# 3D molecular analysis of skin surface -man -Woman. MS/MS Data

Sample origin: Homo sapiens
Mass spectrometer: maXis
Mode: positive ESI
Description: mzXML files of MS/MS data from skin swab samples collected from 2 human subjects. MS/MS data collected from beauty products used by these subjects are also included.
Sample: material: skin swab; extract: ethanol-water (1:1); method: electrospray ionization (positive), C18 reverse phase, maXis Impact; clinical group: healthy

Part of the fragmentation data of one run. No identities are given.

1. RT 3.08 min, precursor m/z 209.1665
99.044 4186
127.078 5579
129.982 4650
134.068 5464
135.081 5000
138.041 4766
145.025 5000
148.019 3952
148.048 5000
157.071 4884
165.012 5813
169.035 5000
174.996 5464
177.057 5928
181.108 4186
191.074 9999
193.078 4301
207.109 4186

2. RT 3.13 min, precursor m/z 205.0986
91.055 2715
102.049 2649
115.051 3510
128.983 3310
130.043 2649
131.002 2318
145.068 2252
151.012 2384
159.047 2252
161.099 1854
165.043 2583
166.018 2715
168.053 1854
171.100 2517
173.058 2915
175.035 2318
186.961 1987
190.064 9999

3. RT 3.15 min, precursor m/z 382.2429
188.106 3178
219.129 5024
241.136 2258
248.139 9999
249.142 2074
267.108 2165
273.134 2995
285.167 2212
286.185 2027
289.112 2120
301.107 2074
313.170 2766
342.154 2027
345.205 2027
362.722 2580
363.313 2165
371.199 2396
379.163 2074

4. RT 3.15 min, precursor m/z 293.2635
97.062 1511
98.094 1821
140.107 1434
142.123 1821
143.093 2054
160.134 9999
161.147 1705
181.052 1279
211.094 3371
227.069 1511
239.132 1434
249.163 2170
263.089 1783
263.173 1395
269.045 1511
273.216 1899
291.128 1356
291.156 1976

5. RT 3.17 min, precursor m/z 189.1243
90.125 1821
97.105 1493
121.975 1105
124.001 1313
125.097 2328
126.100 1671
127.035 1343
135.088 1284
143.098 1343
145.032 1343
147.045 1373
153.094 2507
165.983 1821
170.989 1701
171.103 9999
171.989 1134
172.105 4506
173.124 1313

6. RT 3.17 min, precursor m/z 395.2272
135.973 7022
161.061 9999
181.041 4364
199.064 4364
203.130 5427
217.163 4680
224.264 4895
246.819 4364
281.061 5000
282.100 5958
303.096 4576
312.153 4788
322.143 4895
332.131 4680
344.126 4576
380.688 5107
392.697 4364
393.190 9471

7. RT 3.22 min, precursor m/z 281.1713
100.993 9999
107.048 8852
127.056 8031
141.017 6723
177.089 8686
193.122 8359
201.124 7050
205.200 6557
221.115 8525
237.032 7377
259.089 6391
263.089 7377
263.127 6723
268.093 9018
269.970 6391
279.131 6723
279.163 9345
281.174 8031

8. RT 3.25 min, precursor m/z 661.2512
80.097 3689
134.174 4751
177.054 3261
181.050 9999
198.085 3545
230.049 3901
256.128 3191
307.141 3618
387.164 3545
403.137 3332
421.204 4680
446.149 3689
533.033 3332
585.776 3403
601.246 3759
622.858 3972
650.393 3759
652.653 4538

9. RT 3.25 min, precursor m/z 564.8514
195.077 4409
307.164 9999
323.144 4802
365.201 4802
366.122 3857
383.247 4253
394.165 4567
434.113 4724
534.168 4802
534.297 4172
541.145 3857
554.770 4331
561.871 5590
562.206 4253
562.357 4016
562.805 5117
563.175 4253
563.265 5273

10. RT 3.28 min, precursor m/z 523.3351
181.056 9273
185.110 9273
225.075 9457
262.041 9999
305.923 8731
306.222 8547
310.005 8910
335.181 8731
371.234 9641
372.205 9999
394.213 9999
410.079 9820
474.397 8910
478.066 9273
502.806 9094
515.016 9820
521.276 9999
521.291 9457

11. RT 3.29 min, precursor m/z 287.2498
109.065 2680
124.076 2080
142.092 1720
146.118 1440
184.171 9999
185.169 3640
206.957 2120
209.202 2120
225.093 1720
226.118 1160
228.122 1600
248.965 1360
253.089 1960
255.091 1360
255.937 1639
262.134 1479
285.116 1720
285.284 1479

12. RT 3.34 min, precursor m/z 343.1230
105.032 4167
109.103 4895
117.018 4792
122.034 4480
137.060 9999
153.056 4895
157.066 4582
181.046 7084
209.153 5727
219.067 4167
249.034 3957
259.146 4167
272.093 4167
296.066 5414
298.066 5727
309.144 4480
327.178 5000
341.163 4270

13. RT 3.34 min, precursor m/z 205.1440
81.923 2945
119.007 2698
128.985 2514
139.982 2514
141.869 1472
147.118 2208
153.091 920
159.894 982
162.121 1227
167.903 1841
178.124 9999
181.996 2760
201.765 1104

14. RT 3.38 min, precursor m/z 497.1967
143.071 2221
151.040 9999
169.051 3332
207.074 2666
235.093 1955
243.277 1999
247.109 2088
254.138 1955
267.132 2088
307.166 1866
313.095 3867
319.054 1866
327.307 1999
339.292 2267
347.093 2044
477.731 2178
482.278 2134
487.216 2444

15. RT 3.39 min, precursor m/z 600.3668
125.060 3603
138.065 3823
163.080 3530
211.097 3969
219.828 4043
253.133 4484
365.136 3676
381.274 3823
422.213 3969
530.316 3896
548.325 3603
551.209 3676
556.679 4265
559.284 4265
589.389 3603
597.275 3676
597.855 9999
598.353 4853

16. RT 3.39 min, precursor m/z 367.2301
123.048 2756
156.896 2949
181.052 3141
207.068 2627
227.104 3846
229.072 3141
234.063 3396
237.013 3462
251.118 4616
266.310 2820
293.134 3075
303.907 2756
307.006 2627
308.724 3588
309.170 9999
363.856 2883
365.192 4808
365.223 3974

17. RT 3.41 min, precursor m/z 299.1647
101.041 7219
107.049 8331
123.121 9623
131.000 9255
133.099 8887
141.072 7403
146.074 9807
151.147 7591
161.099 9999
173.111 8331
238.142 6479
238.997 9623
239.244 9439
245.090 9439
257.141 8887
257.248 7035
264.064 7403
297.181 9439

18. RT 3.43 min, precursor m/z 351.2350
123.076 6454
135.046 7584
148.810 6127
181.041 9356
207.023 8869
223.094 9999
277.105 7096
293.124 7584
295.132 7257
306.100 7905
311.387 7418
327.923 6454
329.160 6454
331.069 6454
333.271 7584
342.249 6775
349.206 7418
349.663 5966

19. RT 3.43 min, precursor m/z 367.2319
152.048 2920
163.111 3106
167.071 2981
196.034 3167
200.943 3664
206.065 2981
221.122 3292
235.240 3167
251.123 6957
252.129 2920
276.023 3167
290.731 2795
309.171 5463
313.022 3167
336.005 2856
349.203 5840
365.138 2920
365.201 9999

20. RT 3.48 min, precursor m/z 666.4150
137.066 6093
240.130 5629
271.095 7817
293.128 7240
326.110 5400
450.134 6552
475.272 6323
479.246 6205
570.350 6435
580.341 6664
591.153 5629
600.392 6093
603.321 6093
603.898 5517
648.217 5746
658.650 7123
663.034 5746
664.905 9999

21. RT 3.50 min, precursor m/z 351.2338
155.039 4206
164.920 5046
168.066 3549
173.045 3832
209.138 4017
221.077 4206
225.828 3736
226.037 3736
228.152 3832
235.098 6633
251.092 5138
289.109 4110
307.194 3832
333.205 4110
335.159 3457
346.011 3644
349.159 9999
349.239 3644

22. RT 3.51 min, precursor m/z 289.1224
116.104 5966
146.117 6492
159.070 9304
160.135 8952
177.959 4387
197.117 4211
208.046 9999
209.153 8422
215.053 6140
228.110 7896
231.110 5441
231.855 3861
250.118 8422
253.193 5966
255.186 8074
273.212 7722
286.276 5614
287.088 9126

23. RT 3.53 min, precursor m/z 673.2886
155.068 798
181.050 9999
182.053 769
199.061 1311
211.074 897
221.060 798
249.108 755
252.124 784
314.093 1382
325.092 954
331.154 1168
343.105 3432
381.728 912
500.176 784
601.602 1054
652.220 769
657.226 755
671.779 969

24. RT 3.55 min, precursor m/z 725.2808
161.104 8885
168.079 9999
182.124 9074
211.042 9256
254.039 9999
265.161 8149
278.159 8149
302.078 8521
309.980 9628
343.105 9628
360.704 8521
366.159 8331
379.182 8703
404.236 8331
580.336 8885
643.760 9999
722.009 8885
723.513 9999

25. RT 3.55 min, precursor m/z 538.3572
122.089 8081
149.091 6438
177.111 7530
221.137 7805
237.157 6576
261.081 6576
265.158 8081
381.243 6576
391.353 6576
397.134 7259
440.246 6984
498.494 7122
500.992 8627
501.935 9999
505.405 6984
527.291 6984
533.340 7259
535.359 6709

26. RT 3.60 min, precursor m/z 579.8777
133.035 4946
177.052 7958
255.125 4838
267.158 5053
308.095 9999
312.167 6020
340.133 5698
357.130 5268
369.126 5053
370.139 7309
385.119 5912
417.152 5912
495.190 5053
520.186 5912
552.929 7529
563.319 5053
568.593 5161
578.195 5053

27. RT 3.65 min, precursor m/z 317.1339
98.977 1886
103.089 1754
105.999 2940
107.071 2238
138.966 1754
155.106 2018
175.162 2149
183.001 2324
187.004 2324
231.062 1886
255.205 2105
264.093 2105
283.163 1886
292.015 1842
298.138 2720
299.204 1842
315.156 3026
315.223 9999

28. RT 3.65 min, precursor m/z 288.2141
107.084 3982
113.056 3716
140.064 4333
140.102 9999
152.154 6280
154.065 4071
157.078 4510
198.096 4776
207.097 6014
214.884 3627
217.976 4599
225.108 4071
231.134 4776
251.029 4865
256.108 4510
269.140 3805
277.035 4422
286.179 4071

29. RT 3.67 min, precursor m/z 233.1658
157.100 8115
160.055 2642
160.133 6418
167.066 9999
173.058 7360
185.113 8870
198.018 5851
205.086 8115
208.003 8302
210.161 3019
217.917 8870
231.086 7735

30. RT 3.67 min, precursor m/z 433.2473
166.096 2500
169.071 2636
172.148 2590
186.814 2500
187.113 3545
190.079 2455
219.937 2817
221.113 2636
233.789 2455
234.066 2546
279.090 2773
307.175 9999
308.174 5683
320.118 2590
349.180 4182
361.184 4091
396.080 2680
417.247 3364

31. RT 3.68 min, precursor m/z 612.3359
94.877 2881
150.934 3205
181.052 3479
195.146 2934
209.078 2827
240.107 2663
275.144 3044
381.127 2934
408.119 2827
410.249 2881
441.153 9999
483.179 2827
507.215 2988
518.314 2610
539.235 2771
569.187 3152
604.980 4130
610.265 5273

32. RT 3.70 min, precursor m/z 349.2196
84.918 5949
101.063 6082
151.078 5137
161.021 5678
171.066 5949
181.065 5811
193.095 5000
209.115 5000
215.068 6353
245.769 5811
266.115 6082
269.156 5270
293.087 5408
313.159 5408
326.145 6894
333.289 5949
340.686 6623
347.178 9999

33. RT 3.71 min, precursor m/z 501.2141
137.066 1871
165.094 1471
198.934 1310
212.081 1363
228.868 1738
279.123 1363
303.113 1631
304.143 1256
309.084 1817
356.119 1658
399.999 1417
403.913 1310
412.117 1604
422.421 1283
441.157 9999
441.203 1310
442.156 2968
483.302 1230

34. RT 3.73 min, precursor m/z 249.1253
109.105 7577
124.072 7426
141.924 7272
145.068 8483
157.130 9999
165.906 8032
173.108 9999
195.180 8638
204.090 7426
206.125 7426
207.063 6971
209.088 7577
217.104 8332
224.804 6365
227.110 7727
229.059 6666
232.804 6666
240.124 7121

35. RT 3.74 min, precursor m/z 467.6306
134.095 4463
138.997 4463
175.130 5177
210.107 4197
224.249 4552
231.101 4016
289.149 4016
309.189 5447
311.373 4641
361.135 4197
371.244 4016
396.148 5177
435.670 4197
448.234 4105
460.269 5713
461.932 5802
465.132 4286
465.244 9999

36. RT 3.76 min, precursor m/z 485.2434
132.066 8029
133.081 7427
188.100 6967
210.127 9698
219.085 6819
237.093 7274
239.111 6365
259.149 6365
276.152 8483
279.871 9999
301.881 7120
329.106 6819
353.181 6365
383.110 6819
393.202 7120
476.923 8335
479.263 6365
482.269 7881

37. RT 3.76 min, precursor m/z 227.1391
97.099 2900
104.855 3740
110.973 3894
116.992 3054
129.132 4580
133.104 2671
151.076 2976
165.092 3816
167.978 2060
183.082 3664
185.100 3589
186.072 4045
190.971 2749
193.133 2213
207.215 3054
209.119 9999
218.108 4809
225.150 3894

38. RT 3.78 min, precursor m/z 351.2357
97.066 2033
133.097 1908
152.985 2323
165.089 2075
171.121 1951
239.221 2116
250.153 2157
256.108 2116
283.083 1992
297.176 2033
301.863 2613
308.961 2241
310.110 1951
333.133 2241
335.130 2075
348.659 1951
348.711 1992
349.198 9999

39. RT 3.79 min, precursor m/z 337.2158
124.028 4836
136.882 5385
178.047 6375
189.133 5604
197.114 4065
215.088 5055
225.162 4395
232.091 5274
279.083 4395
283.110 4725
287.048 5274
297.070 5385
303.310 5715
309.108 5604
317.173 4395
319.263 4506
335.184 9999
335.230 6813

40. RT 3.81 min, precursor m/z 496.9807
168.071 4299
177.111 8158
184.123 5263
221.144 4912
232.132 4912
243.146 4648
254.147 4912
265.167 4560
287.165 4384
301.845 4736
348.711 4824
474.214 5439
476.958 4736
491.278 5175
494.273 7104
495.079 4472
495.250 9384
495.295 9999

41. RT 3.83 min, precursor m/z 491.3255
97.062 8155
102.069 9077
143.047 9999
177.111 7847
190.114 8155
221.140 7230
225.108 7382
287.071 9233
294.097 9382
309.696 8304
351.146 7077
377.116 9843
411.418 7077
435.212 7538
442.185 7538
473.014 8616
483.223 8304
489.675 7538

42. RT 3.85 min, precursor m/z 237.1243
100.045 6666
103.051 7894
151.076 5611
163.075 2105
177.002 8421
177.095 7366
177.994 5261
190.996 7016
194.980 6666
217.116 7894
221.122 9999
235.127 5438

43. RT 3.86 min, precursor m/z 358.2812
104.112 8852
113.113 9346
130.847 7539
142.023 8359
164.111 9839
165.071 7379
201.166 8359
255.103 7052
265.084 7706
271.138 7052
296.957 7213
297.173 9999
298.963 8199
325.226 6559
330.110 7052
338.193 8032
356.108 6719
356.251 6559

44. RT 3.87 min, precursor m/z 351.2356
121.100 2922
123.043 3505
195.063 3505
197.122 3959
211.146 3959
222.165 2922
227.176 2922
252.112 2856
288.926 3181
299.187 2791
308.249 3115
310.065 2856
332.218 3505
333.213 3377
334.129 3959
334.202 3246
335.221 2791
349.201 9999

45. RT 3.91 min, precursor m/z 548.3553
134.093 4196
177.116 4614
221.135 9999
243.165 4406
254.151 4126
279.099 3916
280.178 3776
294.855 3635
298.052 3706
309.172 4126
320.880 3776
331.707 3635
336.873 4265
397.178 4055
518.499 3706
525.022 4475
542.006 3986
544.683 3567

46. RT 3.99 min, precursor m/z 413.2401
107.086 6002
109.063 7077
131.091 6307
165.859 5847
181.122 8002
193.125 6002
215.100 6307
234.776 6002
235.188 6772
302.171 7232
335.210 6462
337.162 6462
379.140 8614
393.186 7232
395.238 9999
407.191 7542
411.152 6002
411.338 7693

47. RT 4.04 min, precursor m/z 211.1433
97.062 5675
123.107 7568
125.056 1892
137.059 6756
158.989 4730
160.063 9999
167.064 5809
170.126 6352
170.988 5000
175.190 6756
181.079 6756
187.794 4459
191.078 7030
193.997 6218
195.128 7164
209.153 5000

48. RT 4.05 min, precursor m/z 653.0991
133.083 5430
144.075 5086
181.108 4656
194.114 5691
309.700 5430
323.094 6810
324.114 5086
337.166 4482
376.058 4656
386.131 4742
494.031 6292
529.322 5260
539.345 5517
573.387 4569
636.385 4656
650.342 4482
650.722 5173
651.377 9999

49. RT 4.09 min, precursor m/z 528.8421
117.063 5288
133.086 6113
190.125 4545
200.991 4711
221.136 9999
222.138 4792
243.157 4545
296.175 4462
309.191 6694
317.176 4875
320.174 8842
391.712 4462
512.022 4711
513.369 5952
517.793 5039
521.808 4958
527.200 9174
527.255 6445

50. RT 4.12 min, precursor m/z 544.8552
163.121 3286
176.114 2629
177.113 4226
188.102 2910
210.109 3144
221.141 9999
222.144 4506
243.145 7275
252.156 3098
265.163 5912
279.848 2817
309.191 2817
316.100 2771
324.143 2629
335.702 2676
375.240 3005
525.063 2863
527.021 2583

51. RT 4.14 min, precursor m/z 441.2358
93.067 2781
124.081 9999
143.107 3709
147.050 2913
154.893 2648
159.102 3111
239.135 3245
242.123 3310
257.202 2714
289.128 2913
352.799 2781
353.158 2979
375.221 2714
420.268 2846
424.268 3046
438.251 2913
439.231 3709
439.284 2648

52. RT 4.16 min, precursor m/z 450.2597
155.070 1055
163.037 989
171.103 1252
183.039 1494
192.073 1033
193.078 1033
217.112 1099
219.102 945
236.085 1077
249.131 1120
308.164 1142
335.192 1186
391.211 1120
431.244 945
431.426 923
433.208 9999
434.214 1055
434.312 1033

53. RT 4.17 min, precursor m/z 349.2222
109.074 9181
110.971 6936
149.094 5508
189.130 9999
192.111 7754
208.103 6327
209.115 8772
269.110 6936
274.171 8976
275.200 7549
277.088 6936
307.145 7345
319.182 9385
330.729 6327
333.220 6122
347.137 6731
347.168 7345
347.196 7958

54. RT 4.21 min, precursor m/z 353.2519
181.081 980
181.124 7646
186.135 6666
193.064 8625
211.210 9413
219.035 8040
251.164 7843
291.159 9413
295.159 7843
295.282 5292
296.066 9999
319.231 8822
332.095 9413
335.190 8040
338.310 7843
351.176 7646
351.205 7843
351.295 8625

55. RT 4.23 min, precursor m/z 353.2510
92.062 7668
95.959 7805
105.069 5478
121.041 4383
142.116 6161
211.088 4658
223.139 6298
286.768 5478
295.207 4929
305.780 3971
316.135 7123
320.890 4246
332.995 4246
333.125 6573
334.299 7943
337.162 6436
351.212 9999
351.291 7943

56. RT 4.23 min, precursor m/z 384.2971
93.069 4000
109.065 5580
143.045 4000
162.116 4841
194.005 4737
198.068 3368
198.096 5158
214.234 4211
215.103 4000
223.171 9999
239.073 4104
252.073 4947
257.231 4000
268.171 4947
289.189 3474
362.414 4632
367.238 3893
382.258 8630

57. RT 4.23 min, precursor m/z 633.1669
177.110 7394
190.120 7668
199.124 7668
252.918 8490
265.168 8082
287.183 7394
309.174 7668
379.066 7808
412.246 7668
457.242 7668
508.654 7394
577.851 8082
610.882 8216
611.777 8904
620.625 9999
621.126 7942
623.558 7942
626.369 7668

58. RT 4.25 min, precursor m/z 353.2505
129.075 5635
182.133 4254
194.083 4369
211.071 6095
218.061 5059
222.111 3793
231.077 4024
257.192 5290
259.136 4714
285.079 5174
293.022 5520
295.101 6440
299.207 4254
302.057 3678
320.092 5750
338.350 4139
351.212 9999
351.280 5635

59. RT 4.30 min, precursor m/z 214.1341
130.966 909
144.003 9999
155.064 7456
179.105 8002
196.126 7638
198.143 9278

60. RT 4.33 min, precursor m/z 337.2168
193.125 8167
195.085 7143
225.159 5717
229.157 6330
236.098 9391
241.034 6124
261.030 6736
274.178 6530
277.148 8167
287.038 3674
320.217 9391
321.247 6124
335.171 7349
335.216 9999

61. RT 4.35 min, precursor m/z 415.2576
97.938 4948
103.061 5454
137.054 5048
164.080 5048
181.047 5151
181.845 5857
196.084 4645
212.095 5351
213.079 5151
219.079 4545
227.132 9999
235.105 5048
241.195 4745
325.958 6666
333.132 5857
357.013 4645
358.135 4848
413.216 4848

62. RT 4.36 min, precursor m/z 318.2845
143.004 5244
160.133 2339
166.085 2419
181.156 3305
199.060 5082
199.168 9999
200.174 3547
227.053 2580
250.310 3872
259.037 5322
261.142 2339
263.217 4033
277.194 2822
280.237 2822
282.250 3952
285.186 2822
295.080 3225
316.255 6049

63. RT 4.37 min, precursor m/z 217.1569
79.048 1088
83.896 1141
107.085 1167
119.089 1114
124.971 1114
125.097 1273
135.085 1247
140.050 1220
143.104 1300
153.091 4694
154.146 1485
155.203 1538
171.137 3554
172.112 1379
182.121 1326
192.895 1194
199.134 9999
200.138 5068

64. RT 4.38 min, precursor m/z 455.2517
134.065 2469
147.115 2778
147.978 2715
182.826 2715
204.855 3765
207.103 3210
212.098 3025
217.080 2778
235.066 2715
239.127 9999
243.130 3085
266.167 2778
293.939 2900
322.150 2715
337.081 3149
361.139 3210
415.071 2839
453.238 2654

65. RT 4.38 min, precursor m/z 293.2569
139.074 1574
142.121 1852
160.134 9999
161.094 1990
161.135 1806
163.113 2500
169.068 2408
193.125 2038
202.149 2130
215.182 1898
227.122 1666
232.106 2130
255.093 1806
271.118 2314
273.221 1852
275.124 1481
277.171 1620
291.167 2038

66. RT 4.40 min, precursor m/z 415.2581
107.049 7760
121.065 7930
123.043 6381
124.081 9999
133.113 6896
189.119 8620
199.091 7071
207.140 8620
215.179 7241
219.111 6206
226.040 6726
227.122 7241
237.111 8795
291.193 6896
330.089 6726
383.254 7760
413.266 7241
413.358 7071

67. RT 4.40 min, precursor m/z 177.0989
80.033 3689
98.985 2213
123.061 4016
129.114 4672
137.101 4179
153.014 2376
158.002 2213
158.118 9999
170.068 3769
175.159 1394

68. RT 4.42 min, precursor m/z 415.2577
111.078 4735
147.048 4314
152.117 4631
162.065 5895
171.103 4948
179.119 5158
216.091 5261
230.101 5685
243.143 5578
246.141 5261
315.039 6528
323.166 4631
340.121 4525
371.096 4841
397.226 9999
398.230 4735
399.244 7789
413.168 4631

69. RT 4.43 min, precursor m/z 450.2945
127.018 9999
190.999 7587
195.108 7758
221.137 7411
223.097 7411
257.119 7758
278.060 7929
287.159 8622
314.119 8276
316.164 9481
324.656 8446
348.938 8793
379.237 7758
392.169 7411
397.205 7587
415.236 8622
426.066 7411
430.340 7929

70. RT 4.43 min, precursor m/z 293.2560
115.093 3685
142.130 3758
143.100 3008
160.132 9999
161.059 3081
161.138 3758
163.113 3459
183.098 4210
184.920 3758
187.070 2931
196.843 2782
202.096 4585
210.029 2855
219.179 3383
235.124 3758
236.132 3233
276.136 2931
291.230 3908

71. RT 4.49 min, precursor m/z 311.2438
115.052 6267
123.081 7465
132.989 5064
155.106 7598
157.942 6267
171.106 5464
181.119 5197
191.018 6129
194.158 5464
195.105 5464
203.147 5996
249.207 5863
257.202 6666
271.214 7998
275.200 9999
293.211 5863
294.211 7598
309.224 6129

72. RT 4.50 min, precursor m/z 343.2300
111.013 9481
147.122 8964
161.134 8276
213.036 6723
219.088 9999
221.030 5864
251.957 6894
273.134 9135
302.051 6552
309.206 6205
311.075 8446
311.215 6552
313.149 6376
326.192 5517
329.222 6035
340.992 5517
341.179 5517
341.262 6894

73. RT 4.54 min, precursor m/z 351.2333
107.088 4596
114.969 3870
123.043 3386
135.000 3789
154.104 3224
156.050 3789
173.137 3708
190.103 3386
195.107 4354
214.150 3466
256.102 4354
268.194 4112
286.839 3386
291.169 3305
299.069 3789
349.167 3466
349.197 9999
349.226 3789

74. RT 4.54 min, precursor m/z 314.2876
88.120 4533
98.983 6161
127.114 4419
155.064 4882
157.093 4533
157.120 4882
189.128 5117
199.128 5234
235.200 5000
263.237 5932
271.168 5000
278.247 9999
279.232 5117
283.133 5932
295.201 4882
295.248 4768
312.168 5234
312.192 5234
